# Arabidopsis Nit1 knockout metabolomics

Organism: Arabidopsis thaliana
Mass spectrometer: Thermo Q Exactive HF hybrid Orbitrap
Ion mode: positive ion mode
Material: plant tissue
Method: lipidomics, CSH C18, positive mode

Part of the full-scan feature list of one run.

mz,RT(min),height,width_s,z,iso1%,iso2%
279.1456,7.39,2.9e5,4,-,-,-
409.3835,7.40,5.3e5,3,1,43,-
694.6148,7.41,3.7e5,3,1,47,-
395.3678,7.41,3.2e5,3,-,-,-
710.6669,7.41,3.7e6,3,1,46,13
859.6437,7.41,3.6e6,3,1,60,19
895.0311,7.41,6.2e5,3,-,-,-
859.2525,7.41,4.7e5,2,-,-,-
894.0281,7.41,4.5e5,3,-,-,-
208.0569,7.41,3.2e5,2,2,45,-
397.3834,7.42,2.9e6,3,1,30,-
814.6726,7.42,2.1e6,4,1,59,22
896.5655,7.42,6.7e5,3,-,-,-
593.2767,7.42,5.5e5,5,1,54,-
870.5666,7.42,4.8e5,2,-,-,-
423.2746,7.42,4.7e5,2,-,-,-
819.6274,7.42,4.5e5,3,-,-,-
910.5316,7.42,4.4e5,5,-,-,-
167.0341,7.42,3.1e5,5,-,-,-
598.5495,7.43,6.0e5,3,-,-,-
304.2114,7.44,5.1e5,4,-,-,-
214.9544,7.44,3.3e5,9,-,-,-
217.8896,7.45,3.4e6,5,2,17,-
217.8965,7.45,2.2e6,5,2,16,-
218.1403,7.45,2.1e6,5,-,-,-
597.5457,7.45,1.5e6,4,-,-,-
218.1471,7.45,1.3e6,5,-,-,-
214.0994,7.45,1.3e6,5,-,-,-
313.2739,7.45,1.2e6,4,1,31,-
341.3055,7.45,1.1e6,4,1,12,-
909.5293,7.45,8.2e5,5,-,-,-
642.6045,7.45,4.5e5,4,-,-,-
404.7786,7.45,3.7e5,4,-,-,-
840.9816,7.45,3.7e5,2,-,-,-
630.5983,7.45,3.6e5,4,1,37,-
903.8694,7.45,3.5e5,2,-,-,-
856.5501,7.45,3.4e5,3,1,44,-
808.5498,7.45,2.6e6,5,1,40,23
1000.7583,7.45,1.2e6,3,-,-,-
613.5720,7.45,1.1e6,4,-,-,-
635.5019,7.45,6.2e5,5,1,28,-
687.5161,7.45,3.8e5,4,-,-,-
951.5146,7.45,3.3e5,3,-,-,-
153.6404,7.45,3.0e5,4,-,-,-
163.1331,7.47,1.8e6,12,-,-,-
674.6098,7.47,3.3e5,2,-,-,-
784.6597,7.47,2.7e6,5,1,55,15
716.6408,7.47,1.9e6,4,1,52,11
575.5041,7.47,8.7e5,3,1,45,-
681.6037,7.47,6.1e5,2,1,47,-
1001.7641,7.47,6.0e5,3,-,-,-
573.4886,7.47,5.8e5,3,1,43,-
1026.7751,7.48,1.3e6,2,1,60,-
723.6032,7.48,3.7e5,4,-,-,-
142.0042,7.49,3.3e5,16,-,-,-
214.1056,7.50,6.4e5,10,-,-,-
214.0708,7.50,4.6e5,4,-,-,-
1031.7312,7.50,4.0e5,3,1,51,-
721.5964,7.51,2.7e6,4,1,43,-
870.6961,7.51,8.9e5,4,-,-,-
640.5884,7.51,7.7e5,4,1,44,-
645.5440,7.51,7.7e5,7,1,41,-
789.6146,7.51,6.2e5,6,1,41,-
541.4598,7.51,4.6e5,3,1,33,-
519.4779,7.52,1.8e6,4,1,37,4
647.4599,7.54,1.9e6,4,1,43,14
692.6563,7.54,5.8e5,4,1,53,-
802.6329,7.54,3.7e5,4,1,41,-
595.4731,7.54,3.3e5,4,1,56,-
620.5772,7.55,1.6e6,4,1,46,13
226.9516,7.55,5.6e5,11,-,-,-
130.1614,7.55,4.1e5,7,-,-,-
714.6385,7.55,4.0e5,4,1,54,-
198.1769,7.55,3.2e5,4,-,-,-
411.7865,7.55,3.9e5,3,2,51,-
666.6406,7.57,3.4e6,4,1,42,13
688.6229,7.57,2.7e6,4,1,47,9
680.5989,7.57,1.1e6,3,1,43,-
744.5938,7.58,3.8e5,4,1,72,-
129.1024,7.58,4.7e5,22,-,-,-
163.1331,7.59,1.7e6,6,-,-,-
878.7067,7.59,7.1e5,4,1,77,22
413.2668,7.60,2.8e6,10,1,27,-
780.6305,7.60,7.2e5,7,1,64,-
856.7249,7.60,6.3e5,4,1,47,-
684.6514,7.60,5.7e5,4,1,40,-
317.1153,7.60,5.5e5,10,-,-,-
706.6332,7.60,5.0e5,3,1,47,-
436.3425,7.60,4.5e5,10,1,20,-
722.6002,7.60,3.6e5,7,-,-,-
785.5858,7.60,3.4e5,6,1,46,-
579.2934,7.60,3.0e5,6,-,-,-
216.9231,7.60,4.9e5,10,-,-,-
847.6438,7.65,2.9e6,3,1,60,17
876.6470,7.65,6.0e5,3,1,53,-
413.8019,7.65,5.5e5,7,-,-,-
671.5599,7.65,4.8e5,3,1,50,-
276.1992,7.65,4.1e5,36,-,-,-
675.5702,7.65,4.0e5,2,1,35,-
383.3677,7.65,3.8e5,4,1,31,-
425.8017,7.65,3.4e5,4,2,61,-
898.6290,7.65,3.1e5,2,-,-,-
352.2491,7.65,3.1e5,32,-,-,-
842.6885,7.66,2.4e6,4,1,60,21
854.6645,7.66,1.7e6,4,1,50,15
425.3784,7.66,6.1e5,4,1,36,-
587.5044,7.66,5.6e5,3,1,37,-
670.6143,7.66,4.8e5,3,1,54,-
716.6412,7.66,4.8e5,4,1,47,-
666.6042,7.66,4.4e5,4,1,44,-
653.5877,7.66,3.7e5,4,1,58,-
635.5770,7.66,3.5e5,3,1,59,-
826.5971,7.66,3.5e5,5,-,-,-
822.6242,7.66,3.4e5,3,1,41,-
908.7339,7.66,2.9e5,2,-,-,-
407.3679,7.66,3.8e5,6,-,-,-
899.6052,7.67,4.6e5,5,1,63,-
558.5255,7.69,4.3e5,4,1,36,-
414.3039,7.69,3.7e5,2,-,-,-
151.0756,7.69,1.4e6,3,1,11,-
850.6308,7.70,3.5e6,5,1,52,16
751.6395,7.70,2.5e6,4,1,62,20
236.1679,7.70,2.3e6,18,-,-,-
766.6516,7.70,8.2e5,4,1,64,-
192.1631,7.70,6.6e5,4,-,-,-
192.1687,7.70,4.0e5,4,-,-,-
130.1614,7.70,3.6e5,6,-,-,-
192.4139,7.70,3.5e5,4,-,-,-
135.0839,7.70,2.9e5,5,-,-,-
886.7356,7.71,1.1e6,3,1,56,19
789.5947,7.71,1.0e6,4,1,71,24
872.6185,7.71,9.4e5,5,1,48,17
908.7173,7.71,1.2e6,3,1,53,18
772.6135,7.71,5.8e5,6,-,-,-
769.4882,7.71,4.8e5,5,1,42,-
522.5614,7.72,1.5e6,3,1,45,6
546.5257,7.72,5.5e5,3,1,48,-
892.2440,7.72,3.5e5,4,-,-,-
492.4054,7.72,2.9e5,8,1,23,-
613.5715,7.73,1.5e6,4,1,57,11
630.5980,7.73,9.1e5,3,1,39,-
409.3835,7.73,6.1e5,3,1,40,-
882.0287,7.73,5.8e5,3,2,125,-
750.6305,7.73,4.2e5,7,-,-,-
893.2446,7.73,3.3e5,4,1,82,-
895.5379,7.73,3.0e5,4,1,68,-
448.8411,7.74,3.9e5,4,2,63,-
633.5439,7.76,1.5e6,4,1,46,12
653.5639,7.76,9.9e5,4,1,53,-
628.5886,7.76,6.5e5,4,1,46,-
593.5510,7.76,3.8e5,4,1,44,-
646.5931,7.79,6.2e5,6,1,49,-
216.9231,7.79,4.5e5,8,-,-,-
323.1971,7.79,4.2e5,20,-,-,-
163.1331,7.80,1.8e6,20,-,-,-
835.6438,7.82,3.8e6,3,1,54,15
784.5499,7.82,2.1e6,6,1,47,12
191.0706,7.82,9.1e5,8,-,-,-
350.2547,7.82,8.8e5,85,-,-,-
534.4226,7.82,5.7e5,4,1,46,-
392.7784,7.82,4.9e5,5,-,-,-
722.6462,7.82,4.1e5,3,1,58,-
727.6008,7.82,3.2e5,4,1,71,-
413.2668,7.82,2.9e6,7,1,30,-
830.6886,7.82,2.2e6,3,1,61,16
395.3677,7.82,8.1e5,3,1,21,-
247.1669,7.82,6.5e5,266,-,-,-
317.1153,7.82,6.2e5,7,1,19,-
436.3424,7.82,5.0e5,13,-,-,-
371.2409,7.82,4.0e5,14,-,-,-
338.3422,7.82,3.8e5,32,-,-,-
279.1775,7.82,3.7e5,27,-,-,-
579.2936,7.82,2.9e5,6,1,21,-
230.1405,7.84,3.1e5,36,-,-,-
787.6006,7.84,3.1e5,5,1,60,-
783.6490,7.85,5.0e5,5,-,-,-
1037.7939,7.85,3.8e5,5,-,-,-
135.0840,7.85,3.2e5,10,-,-,-
214.1021,7.86,1.3e6,13,-,-,-
397.3834,7.87,3.4e6,3,1,31,5
668.6562,7.87,3.1e6,4,1,44,9
690.6385,7.87,1.2e6,4,1,46,-
1002.7752,7.87,1.1e6,4,1,87,28
711.6710,7.87,9.0e5,4,-,-,-
782.6459,7.87,8.9e5,5,-,-,-
575.5045,7.87,8.2e5,4,1,52,-
536.4387,7.87,6.1e5,6,1,46,-
1007.7296,7.87,4.4e5,4,1,73,-
425.2905,7.87,4.3e5,3,-,-,-
877.6327,7.87,4.2e5,3,1,74,-
854.6650,7.87,9.2e5,4,-,-,-
198.1770,7.88,3.2e5,13,-,-,-
447.3476,7.89,3.0e5,49,-,-,-
710.6671,7.90,1.7e6,5,-,-,-
747.6082,7.90,6.8e5,4,1,67,-
855.6676,7.90,4.3e5,4,-,-,-
680.6568,7.90,4.1e5,4,1,48,-
846.6967,7.90,4.0e5,2,-,-,-
732.6488,7.91,1.2e6,5,1,48,-
595.4732,7.91,1.0e6,4,1,46,-
597.4887,7.91,8.4e5,4,1,45,-
957.2724,7.92,1.4e6,4,1,80,80
784.6615,7.92,1.3e6,2,1,55,15
789.6172,7.92,9.4e5,3,1,49,-
1032.8407,7.92,5.6e5,6,1,60,-
896.6746,7.92,5.5e5,3,1,51,-
167.0341,7.92,5.0e5,5,-,-,-
813.5700,7.92,4.9e5,3,-,-,-
532.4403,7.92,4.8e5,8,-,-,-
226.8183,7.92,4.7e5,4,2,40,-
749.6235,7.92,4.7e5,3,-,-,-
878.7072,7.92,4.5e5,3,1,77,-
1028.7909,7.92,4.4e5,3,-,-,-
663.4543,7.92,3.0e5,3,-,-,-
226.5610,7.92,8.0e5,4,-,-,-
226.8111,7.92,7.3e5,4,2,47,-
935.2705,7.92,7.3e5,4,1,59,-
934.2706,7.92,7.3e5,5,-,-,-
226.5682,7.92,4.8e5,4,-,-,-
227.0607,7.93,6.3e5,4,-,-,-
907.3665,7.93,5.3e5,4,-,-,-
214.1478,7.94,4.2e5,21,-,-,-
279.1455,7.94,3.9e5,25,-,-,-
142.0042,7.94,3.0e5,9,-,-,-
933.2729,7.95,8.3e5,5,-,-,-
906.1559,7.95,4.2e5,3,-,-,-
214.0710,7.97,3.6e5,9,-,-,-
226.9516,7.97,6.5e5,9,-,-,-
192.1387,7.97,3.8e5,8,-,-,-
186.0547,7.97,3.4e5,4,-,-,-
214.1019,7.98,1.4e6,8,-,-,-
216.9231,7.98,4.8e5,8,-,-,-
413.2667,8.00,2.5e6,8,-,-,-
842.6649,8.00,4.6e5,3,1,66,-
279.1775,8.00,3.8e5,28,-,-,-
579.2939,8.00,2.9e5,3,-,-,-
922.7331,8.01,2.2e6,4,1,65,17
900.7512,8.01,1.8e6,6,1,60,20
1037.7937,8.01,3.4e5,8,-,-,-
558.5594,8.02,6.8e5,3,1,40,-
719.5804,8.02,3.1e5,3,1,58,-
623.6822,8.03,9.8e5,3,1,47,-
867.6483,8.03,6.6e5,3,1,77,-
142.0041,8.03,3.6e5,4,-,-,-
637.6985,8.03,3.3e5,4,-,-,-
738.6987,8.03,2.9e5,5,-,-,-
862.6934,8.04,1.9e6,4,1,54,20
784.6613,8.04,1.1e6,3,1,61,14
878.5205,8.04,6.3e5,3,2,140,-
722.6458,8.04,5.4e5,5,1,46,-
714.6252,8.04,3.1e5,4,1,57,-
409.3836,8.05,3.8e5,4,-,-,-
663.4545,8.05,2.9e5,6,-,-,-
130.1615,8.06,3.8e5,19,-,-,-
819.6275,8.07,2.4e6,5,1,70,21
670.6381,8.07,1.4e6,5,1,55,-
883.5380,8.07,9.8e5,3,2,69,-
197.0811,8.07,5.6e5,4,-,-,-
872.5768,8.07,2.9e5,6,-,-,-
818.6879,8.08,3.4e6,3,1,53,18
663.5337,8.08,2.0e6,6,1,54,-
383.3678,8.08,1.5e6,3,1,30,-
160.6480,8.08,1.2e6,3,2,10,-
715.5472,8.08,1.1e6,6,1,49,-
823.6431,8.08,9.7e5,6,1,51,-
669.6154,8.08,9.2e5,4,-,-,-
151.8888,8.08,8.0e5,3,-,-,-
160.6523,8.08,7.8e5,3,-,-,-
883.0370,8.08,5.5e5,4,-,-,-
160.8988,8.08,5.3e5,3,-,-,-
151.8927,8.08,5.0e5,3,-,-,-
161.8868,8.08,3.8e5,6,-,-,-
712.6822,8.08,3.7e5,3,1,62,-
160.9030,8.08,3.4e5,3,-,-,-
152.1397,8.08,3.0e5,3,-,-,-
425.3786,8.08,3.0e5,3,-,-,-
684.6513,8.08,3.0e5,3,-,-,-
198.1771,8.11,3.1e5,5,-,-,-
180.1597,8.11,2.9e5,19,-,-,-
135.0840,8.11,3.1e5,17,-,-,-
705.5187,8.12,8.6e5,7,1,42,32
749.6250,8.13,7.8e5,3,1,42,-
844.7038,8.13,4.2e5,3,1,52,-
925.7108,8.13,3.7e5,3,-,-,-
849.6594,8.14,4.1e5,3,1,55,-
214.0707,8.15,4.7e5,5,-,-,-
226.9517,8.16,6.9e5,7,-,-,-
708.6305,8.16,3.3e5,4,1,45,-
413.2669,8.17,2.5e6,6,1,24,-
216.9231,8.17,5.6e5,7,-,-,-
547.5098,8.17,4.7e5,5,1,47,-
130.1616,8.18,3.9e5,3,-,-,-
132.1385,8.20,5.6e5,81,-,-,-
317.1154,8.20,4.4e5,7,1,15,-
214.0709,8.20,3.9e5,5,-,-,-
716.6531,8.21,1.6e6,4,1,46,-
425.3785,8.21,3.3e5,4,-,-,-
214.1490,8.21,3.1e5,8,-,-,-
694.6723,8.22,2.7e6,5,1,51,12
967.2644,8.22,3.8e5,3,1,65,61
966.2646,8.22,3.6e5,3,-,-,-
846.2940,8.24,4.7e5,4,1,75,77
784.5498,8.24,3.7e5,7,1,47,-
644.5987,8.24,3.0e5,4,1,53,-
214.0311,8.24,3.0e5,3,-,-,-
214.1017,8.24,1.6e6,39,-,-,-
720.6515,8.24,3.5e5,3,1,54,-
595.4717,8.25,4.7e5,4,1,48,-
597.4889,8.26,2.2e6,4,1,47,-
194.1216,8.26,4.6e5,9,-,-,-
694.6361,8.26,4.1e5,4,1,54,-
599.5036,8.27,5.1e5,4,1,48,-
765.5098,8.27,3.4e5,3,2,47,-
883.0376,8.28,4.0e5,4,2,142,-
754.6515,8.28,2.9e5,3,1,31,-
401.2903,8.28,1.8e6,3,1,16,-
615.5358,8.28,1.1e6,4,1,41,-
878.6624,8.28,6.4e5,4,1,55,-
768.7238,8.28,5.8e5,4,1,62,-
853.6330,8.28,3.6e5,3,-,-,-
871.5744,8.28,3.6e5,4,-,-,-
208.1723,8.28,3.5e5,3,-,-,-
698.6453,8.29,1.6e6,3,1,52,-
681.6178,8.29,1.1e6,2,1,56,-
663.6089,8.29,1.1e6,4,1,49,9
134.1069,8.29,5.8e5,7,-,-,-
457.3836,8.29,4.2e5,4,-,-,-
551.4257,8.29,3.4e5,8,1,25,-
304.2122,8.29,3.1e5,3,-,-,-
425.3785,8.30,1.9e6,4,-,-,-
407.3678,8.30,1.1e6,4,1,39,-
231.2109,8.30,5.3e5,5,-,-,-
553.4413,8.30,2.9e6,5,1,56,9
177.1641,8.30,1.2e6,5,1,9,-
338.3422,8.30,3.7e5,18,-,-,-
778.0178,8.30,3.0e5,4,1,69,-
268.2189,8.31,1.4e6,4,2,53,-
214.1090,8.31,4.1e5,16,-,-,-
391.3363,8.32,1.3e6,5,1,32,-
134.3585,8.32,9.2e5,5,-,-,-
413.3207,8.32,7.6e5,4,-,-,-
444.3753,8.32,7.5e5,5,-,-,-
426.3818,8.32,6.8e5,4,-,-,-
134.3618,8.32,5.9e5,5,-,-,-
812.5810,8.32,4.7e5,4,-,-,-
445.3829,8.32,4.7e5,4,-,-,-
134.1101,8.32,4.4e5,5,-,-,-
335.2741,8.32,3.5e5,4,-,-,-
134.6096,8.32,3.4e5,4,-,-,-
882.7351,8.32,3.1e5,4,-,-,-
446.3862,8.32,2.9e5,3,-,-,-
595.4905,8.33,4.9e5,3,1,47,-
325.2895,8.33,4.6e5,5,-,-,-
724.6629,8.33,4.0e5,3,-,-,-
151.0277,8.33,2.9e5,4,-,-,-
858.7210,8.33,2.9e6,4,1,69,-
203.1797,8.33,9.8e5,4,-,-,-
217.1952,8.33,5.1e5,4,-,-,-
259.2422,8.33,3.7e5,2,-,-,-
327.3051,8.33,3.4e5,3,-,-,-
189.1641,8.33,3.2e5,4,-,-,-
698.6619,8.34,2.8e6,3,1,52,14
749.6240,8.34,1.4e6,5,1,72,-
179.1645,8.34,7.4e5,4,2,11,-
341.3209,8.34,5.3e5,3,-,-,-
179.1696,8.34,4.8e5,4,-,-,-
179.4153,8.34,3.6e5,4,-,-,-
214.0323,8.34,3.4e5,8,-,-,-
586.5570,8.34,3.2e5,4,-,-,-
860.7268,8.36,5.2e5,4,-,-,-
771.6067,8.36,4.8e5,4,1,46,-
477.4466,8.36,4.5e5,3,-,-,-
676.6042,8.36,2.2e6,4,1,50,12
863.6749,8.36,1.5e6,5,1,59,20
766.6513,8.36,8.7e5,6,1,54,-
850.6197,8.36,7.4e5,3,1,81,21
737.6009,8.36,7.2e5,3,1,44,13
393.2913,8.36,4.9e5,16,-,-,-
492.4054,8.36,3.2e5,8,-,-,-
652.5677,8.36,3.1e5,2,-,-,-
743.6827,8.36,2.9e5,3,-,-,-
884.7351,8.37,3.2e5,3,1,67,-
698.5883,8.39,1.4e6,4,1,47,14
889.6908,8.40,4.4e5,2,1,53,-
867.5358,8.40,3.9e5,3,2,117,-
1031.2909,8.40,1.4e6,4,1,96,85
1007.2909,8.40,1.1e6,4,1,96,97
245.0655,8.40,9.1e5,4,-,-,-
409.3835,8.40,8.1e5,6,1,37,-
245.3236,8.40,5.3e5,4,2,51,-
1050.3565,8.40,3.1e5,3,-,-,-
1051.3583,8.41,3.6e5,3,1,65,74
245.3155,8.42,8.8e5,4,-,-,-
245.5651,8.42,8.0e5,4,2,35,-
245.0735,8.42,5.7e5,4,-,-,-
245.8150,8.42,4.7e5,4,-,-,-
245.5732,8.42,4.6e5,4,-,-,-
965.2557,8.42,4.4e5,4,1,84,67
198.1770,8.43,3.2e5,14,-,-,-
714.6566,8.44,6.8e5,4,1,54,-
